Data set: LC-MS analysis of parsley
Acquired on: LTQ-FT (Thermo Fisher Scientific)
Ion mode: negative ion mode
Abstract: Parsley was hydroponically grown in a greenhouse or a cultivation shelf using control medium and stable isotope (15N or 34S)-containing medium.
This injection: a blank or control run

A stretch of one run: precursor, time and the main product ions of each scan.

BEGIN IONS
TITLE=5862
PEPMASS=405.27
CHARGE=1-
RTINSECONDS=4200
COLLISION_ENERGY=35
341.32 18
359.31 100
387.15 10
END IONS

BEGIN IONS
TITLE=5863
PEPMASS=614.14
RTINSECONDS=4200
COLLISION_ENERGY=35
303.97 17
310.91 29
315.25 24
458.67 12
466.16 17
493.23 22
513.43 14
515.68 55
526.89 13
546.88 14
558.24 8
569.27 57
570.83 11
572.95 38
574.86 100
576.08 24
577.15 34
578.15 18
586.85 9
593.89 13
595.89 31
596.77 95
END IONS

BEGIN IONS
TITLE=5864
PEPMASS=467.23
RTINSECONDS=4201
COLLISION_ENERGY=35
180.91 11
208.97 7
227.13 7
229.23 8
346.76 12
371.23 7
378.74 6
399.62 5
403.59 8
404.40 10
405.31 6
411.23 7
420.88 27
421.88 11
423.52 7
431.22 5
449.32 100
450.50 7
451.32 11
END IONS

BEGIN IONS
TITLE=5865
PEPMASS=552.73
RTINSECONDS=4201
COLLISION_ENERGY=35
203.83 10
219.92 7
221.88 100
436.71 5
454.15 8
456.16 81
457.05 6
490.70 5
492.60 7
506.09 6
514.22 5
515.64 9
516.30 15
517.28 5
END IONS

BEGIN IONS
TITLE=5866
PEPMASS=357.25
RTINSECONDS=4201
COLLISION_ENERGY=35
215.18 4
310.98 13
313.28 6
321.52 4
323.45 8
339.28 100
341.31 15
END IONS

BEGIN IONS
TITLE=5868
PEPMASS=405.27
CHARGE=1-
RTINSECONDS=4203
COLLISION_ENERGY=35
292.83 7
311.09 50
312.02 6
329.44 7
343.23 49
361.26 45
363.15 5
389.31 100
END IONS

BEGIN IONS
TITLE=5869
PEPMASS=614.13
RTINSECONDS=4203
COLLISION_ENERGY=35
261.04 25
307.56 33
379.25 6
397.10 36
399.23 13
400.02 10
516.14 34
518.44 23
521.48 21
526.01 36
538.23 62
539.94 12
540.54 18
546.56 65
567.82 43
571.00 54
593.67 35
596.07 59
597.40 41
605.57 100
END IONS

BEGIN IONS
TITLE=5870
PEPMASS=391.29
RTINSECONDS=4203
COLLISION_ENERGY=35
327.18 21
345.18 100
347.22 6
373.32 30
375.43 5
END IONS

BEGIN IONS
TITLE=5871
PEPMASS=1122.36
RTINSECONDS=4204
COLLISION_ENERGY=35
743.87 100
1116.87 26
END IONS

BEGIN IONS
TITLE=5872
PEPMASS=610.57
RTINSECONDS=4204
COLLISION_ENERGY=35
243.81 27
261.95 88
279.86 14
350.88 19
383.23 35
405.98 17
423.51 11
435.48 46
467.48 14
489.27 29
492.96 21
497.07 39
513.74 26
514.35 10
529.41 14
542.18 52
548.73 27
564.45 100
566.07 12
572.24 26
591.95 41
593.15 55
END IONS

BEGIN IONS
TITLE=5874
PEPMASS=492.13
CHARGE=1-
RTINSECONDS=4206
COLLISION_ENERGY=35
445.33 17
446.44 5
454.26 45
455.24 22
456.23 100
474.19 4
END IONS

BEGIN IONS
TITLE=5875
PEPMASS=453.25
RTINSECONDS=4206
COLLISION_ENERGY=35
407.32 100
END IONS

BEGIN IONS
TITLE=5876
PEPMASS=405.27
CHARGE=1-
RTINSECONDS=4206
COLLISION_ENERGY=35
293.08 11
294.12 4
311.05 47
312.04 8
329.40 9
343.44 28
361.18 68
362.99 6
389.39 100
END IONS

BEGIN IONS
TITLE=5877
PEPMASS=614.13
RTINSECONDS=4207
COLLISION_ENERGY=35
223.85 11
263.88 15
281.66 9
299.21 12
363.05 11
423.55 11
464.48 20
532.84 16
546.09 12
549.86 33
552.45 6
563.73 9
567.42 52
568.36 32
569.50 27
570.33 12
596.31 15
604.47 100
END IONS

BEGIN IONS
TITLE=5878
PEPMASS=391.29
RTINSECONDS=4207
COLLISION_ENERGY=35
323.08 6
327.46 14
345.14 100
347.05 6
347.97 4
372.85 14
373.62 11
END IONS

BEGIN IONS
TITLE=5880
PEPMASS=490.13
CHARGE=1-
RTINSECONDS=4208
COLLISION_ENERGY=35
443.50 4
454.24 100
END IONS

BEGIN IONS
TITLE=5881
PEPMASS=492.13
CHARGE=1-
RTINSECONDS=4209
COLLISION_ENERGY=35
445.53 19
446.55 12
454.20 57
455.32 31
456.33 100
END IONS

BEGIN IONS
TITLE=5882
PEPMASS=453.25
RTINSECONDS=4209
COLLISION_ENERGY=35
200.91 15
407.45 100
409.33 6
435.23 5
END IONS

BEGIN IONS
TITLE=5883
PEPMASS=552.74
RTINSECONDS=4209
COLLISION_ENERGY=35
203.90 10
221.88 97
237.49 7
326.24 6
456.34 100
457.25 14
506.21 8
507.27 5
514.33 18
515.50 8
516.29 12
527.30 7
528.72 4
534.19 5
538.79 7
END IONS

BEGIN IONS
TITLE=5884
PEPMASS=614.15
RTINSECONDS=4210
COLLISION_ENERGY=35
397.24 8
419.42 11
429.73 10
465.05 12
498.69 8
505.11 8
506.32 45
518.84 46
521.31 40
545.20 60
546.01 6
551.27 15
552.12 9
559.21 17
567.36 17
570.39 18
576.44 9
578.40 15
582.51 14
593.97 12
595.82 100
597.00 43
END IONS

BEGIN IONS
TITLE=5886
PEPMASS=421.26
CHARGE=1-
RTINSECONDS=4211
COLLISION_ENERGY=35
164.65 4
210.18 5
285.25 8
321.20 11
325.44 29
339.36 19
341.55 10
353.05 6
357.33 100
375.13 72
375.95 16
386.22 13
403.14 28
412.81 6
END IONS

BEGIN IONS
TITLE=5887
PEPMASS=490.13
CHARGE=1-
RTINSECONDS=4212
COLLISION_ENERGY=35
454.31 100
END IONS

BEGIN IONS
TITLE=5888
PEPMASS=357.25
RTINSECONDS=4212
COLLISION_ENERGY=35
215.12 5
229.05 7
285.34 4
299.27 4
311.17 14
313.37 10
323.46 11
339.26 100
341.37 19
END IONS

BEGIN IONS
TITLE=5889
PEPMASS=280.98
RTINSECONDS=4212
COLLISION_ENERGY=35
99.15 5
168.97 14
209.22 5
211.89 6
219.20 7
223.37 5
234.99 27
236.29 11
237.14 41
238.00 5
239.22 10
261.07 7
263.13 100
265.12 59
END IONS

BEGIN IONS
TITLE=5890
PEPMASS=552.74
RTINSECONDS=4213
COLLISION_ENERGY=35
203.92 15
219.91 5
221.91 65
456.23 100
457.14 22
506.98 9
509.49 5
514.39 12
515.42 11
516.26 17
517.35 11
END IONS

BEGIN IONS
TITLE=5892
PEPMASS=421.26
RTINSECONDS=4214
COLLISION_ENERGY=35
227.19 8
269.24 8
321.30 6
323.50 6
325.31 17
339.30 25
341.25 14
349.41 7
357.33 100
374.65 12
375.30 25
377.64 6
402.60 11
403.22 19
END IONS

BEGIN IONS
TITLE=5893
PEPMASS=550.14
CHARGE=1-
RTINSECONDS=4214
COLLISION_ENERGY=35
201.84 6
219.78 72
266.87 4
454.28 100
504.22 6
514.38 52
532.24 10
END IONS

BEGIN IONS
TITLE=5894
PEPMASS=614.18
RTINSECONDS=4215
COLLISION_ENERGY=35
387.32 18
391.48 25
418.74 21
465.17 14
497.86 18
517.71 59
518.32 11
522.80 16
529.55 12
532.39 34
546.44 30
567.28 15
568.19 40
569.27 17
572.74 20
586.25 28
587.39 17
591.51 33
595.57 88
596.47 100
600.18 16
613.91 21
END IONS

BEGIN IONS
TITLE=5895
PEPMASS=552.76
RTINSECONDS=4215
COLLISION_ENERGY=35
201.85 5
203.81 8
221.88 63
456.15 100
457.30 32
506.69 6
514.24 5
516.13 33
517.40 8
END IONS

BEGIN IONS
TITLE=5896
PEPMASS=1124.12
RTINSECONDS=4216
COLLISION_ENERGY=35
1055.04 59
1083.58 52
1097.78 87
1105.92 100
END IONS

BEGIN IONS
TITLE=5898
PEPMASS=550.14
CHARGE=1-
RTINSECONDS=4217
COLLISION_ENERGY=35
202.07 8
219.89 38
454.34 100
504.21 9
514.25 35
532.50 9
END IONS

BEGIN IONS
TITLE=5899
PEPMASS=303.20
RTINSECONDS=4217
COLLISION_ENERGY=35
285.24 100
END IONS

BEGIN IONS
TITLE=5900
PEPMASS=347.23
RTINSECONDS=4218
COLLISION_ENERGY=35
269.32 16
285.34 13
311.25 15
329.33 100
END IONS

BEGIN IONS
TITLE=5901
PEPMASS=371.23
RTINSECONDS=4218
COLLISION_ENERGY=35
309.21 5
325.22 23
326.99 8
335.07 9
337.22 5
353.27 100
355.08 8
END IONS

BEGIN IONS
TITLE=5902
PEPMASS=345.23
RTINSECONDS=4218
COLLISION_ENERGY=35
247.12 5
249.23 4
267.35 6
281.09 61
283.30 8
299.14 5
300.96 15
309.26 18
327.33 100
329.35 6
345.05 5
END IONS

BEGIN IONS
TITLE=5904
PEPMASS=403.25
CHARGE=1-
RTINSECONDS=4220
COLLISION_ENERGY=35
197.25 4
247.18 11
321.36 5
334.89 11
339.40 51
357.13 100
357.86 4
369.48 6
383.23 6
385.08 31
386.05 4
387.39 4
END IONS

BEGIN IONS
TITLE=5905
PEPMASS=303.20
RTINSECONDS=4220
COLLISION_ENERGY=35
285.32 100
END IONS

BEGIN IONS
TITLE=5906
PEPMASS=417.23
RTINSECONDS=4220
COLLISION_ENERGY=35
215.20 4
295.65 8
304.28 6
335.33 11
345.26 7
353.26 100
371.15 83
372.98 5
379.10 8
381.16 22
382.49 12
387.39 5
389.17 6
398.93 45
END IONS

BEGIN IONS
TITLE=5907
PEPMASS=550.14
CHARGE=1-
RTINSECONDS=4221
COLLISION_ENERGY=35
203.92 14
219.93 9
221.18 7
221.91 90
454.20 5
456.26 100
478.93 8
492.39 5
506.17 14
514.35 15
515.65 6
516.33 19
518.71 9
528.98 4
533.85 4
END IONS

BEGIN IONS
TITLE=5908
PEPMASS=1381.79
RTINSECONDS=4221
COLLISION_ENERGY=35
1149.79 100
1321.12 5
1335.11 7
END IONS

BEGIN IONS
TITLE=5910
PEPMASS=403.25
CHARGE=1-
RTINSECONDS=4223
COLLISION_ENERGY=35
310.97 5
339.36 78
357.12 100
357.85 8
359.06 4
367.42 5
383.04 6
385.37 33
387.31 6
END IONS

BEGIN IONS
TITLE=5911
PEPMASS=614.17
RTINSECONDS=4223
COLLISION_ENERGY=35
250.32 14
303.13 43
386.27 10
394.04 12
468.39 11
485.44 23
500.18 37
501.87 41
517.65 21
524.90 9
533.41 41
538.04 22
546.18 12
549.49 32
554.27 18
567.80 100
568.43 20
570.25 36
583.46 22
591.16 22
596.57 48
599.95 28
END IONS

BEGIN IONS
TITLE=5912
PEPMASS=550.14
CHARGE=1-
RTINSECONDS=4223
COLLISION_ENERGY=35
203.81 10
220.10 9
221.94 39
432.33 4
454.37 5
456.31 100
506.27 9
508.28 11
512.29 4
514.28 15
516.29 6
534.26 7
END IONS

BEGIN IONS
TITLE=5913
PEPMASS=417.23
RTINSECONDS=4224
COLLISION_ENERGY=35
335.41 9
348.93 7
353.24 100
357.31 10
371.19 53
373.34 11
379.25 13
380.28 12
381.25 7
399.12 39
400.50 4
END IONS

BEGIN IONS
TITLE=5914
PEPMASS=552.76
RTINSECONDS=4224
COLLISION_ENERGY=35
203.95 16
220.78 4
221.89 42
456.33 100
457.31 20
506.23 7
512.32 5
514.41 10
516.43 17
535.39 4
END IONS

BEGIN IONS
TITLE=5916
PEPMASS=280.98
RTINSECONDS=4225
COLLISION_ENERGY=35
151.18 12
181.14 5
195.30 18
223.15 7
234.97 23
237.06 53
244.65 4
262.49 17
263.15 100
265.18 77
END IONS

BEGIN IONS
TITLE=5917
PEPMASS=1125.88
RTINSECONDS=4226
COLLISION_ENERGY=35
1040.63 17
1097.50 17
1107.85 100
1108.77 9
END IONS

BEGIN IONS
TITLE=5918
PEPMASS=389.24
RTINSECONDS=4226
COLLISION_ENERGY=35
219.14 6
289.12 15
292.90 7
301.33 5
303.12 8
315.25 4
325.01 5
325.62 4
327.49 6
329.27 7
343.20 23
345.22 19
353.36 16
357.46 5
361.54 4
371.42 100
372.25 21
END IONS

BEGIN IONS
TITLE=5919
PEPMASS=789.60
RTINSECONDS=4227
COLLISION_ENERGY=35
280.79 6
421.45 21
482.53 13
511.48 9
559.32 14
662.12 7
670.64 19
675.80 22
680.91 6
683.02 42
696.90 11
716.42 19
733.41 55
743.22 86
743.90 100
745.72 19
747.88 7
753.38 21
767.61 50
771.02 29
771.70 70
775.75 73
END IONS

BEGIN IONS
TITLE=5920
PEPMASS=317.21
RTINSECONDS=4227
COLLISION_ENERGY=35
299.24 100
END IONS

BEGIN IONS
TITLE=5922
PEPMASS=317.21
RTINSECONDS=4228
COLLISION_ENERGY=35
299.29 100
END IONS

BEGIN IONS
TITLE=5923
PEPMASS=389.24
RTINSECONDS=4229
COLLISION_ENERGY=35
219.14 5
275.31 5
285.11 4
289.53 5
293.09 6
314.76 4
325.17 8
329.09 7
343.28 32
353.31 5
355.43 5
371.30 100
371.99 18
373.38 11
END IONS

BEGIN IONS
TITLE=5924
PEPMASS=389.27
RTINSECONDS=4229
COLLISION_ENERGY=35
185.22 5
219.29 6
233.17 4
261.37 5
275.18 6
289.21 7
303.41 6
321.19 8
325.11 8
343.22 37
353.26 5
371.39 100
372.46 16
373.60 7
END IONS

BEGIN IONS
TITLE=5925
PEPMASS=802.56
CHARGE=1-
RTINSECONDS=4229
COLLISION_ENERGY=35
462.13 18
470.13 9
471.46 4
625.09 31
691.25 16
742.53 100
754.55 13
756.70 26
774.26 4
784.95 7
794.03 25
END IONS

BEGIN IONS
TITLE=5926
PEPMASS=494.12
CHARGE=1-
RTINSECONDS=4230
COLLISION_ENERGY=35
220.00 4
447.47 6
455.34 28
456.36 100
457.23 56
458.30 53
459.42 4
475.29 6
475.95 7
END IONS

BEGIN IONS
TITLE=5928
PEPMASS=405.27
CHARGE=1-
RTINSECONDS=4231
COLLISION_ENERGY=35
341.41 36
358.74 10
359.39 100
387.41 8
END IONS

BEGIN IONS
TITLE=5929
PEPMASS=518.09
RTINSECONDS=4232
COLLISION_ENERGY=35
218.02 6
354.92 4
415.28 4
444.19 6
446.18 5
455.21 24
472.34 21
480.33 9
482.14 100
498.16 4
499.44 8
END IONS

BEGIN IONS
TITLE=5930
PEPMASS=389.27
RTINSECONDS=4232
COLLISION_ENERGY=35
143.00 5
190.90 7
205.06 5
212.98 9
275.16 8
276.97 8
289.36 10
301.31 4
307.36 5
321.48 6
325.16 9
327.19 5
343.20 33
345.30 12
348.97 6
353.30 4
357.70 4
361.03 4
371.43 100
372.37 24
373.28 8
END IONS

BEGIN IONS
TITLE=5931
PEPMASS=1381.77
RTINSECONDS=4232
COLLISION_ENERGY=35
1218.05 54
1359.95 100
END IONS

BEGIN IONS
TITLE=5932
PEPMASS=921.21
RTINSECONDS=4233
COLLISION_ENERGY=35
473.51 53
533.82 35
710.03 77
728.36 18
836.42 42
842.09 62
853.01 66
892.62 100
901.09 68
END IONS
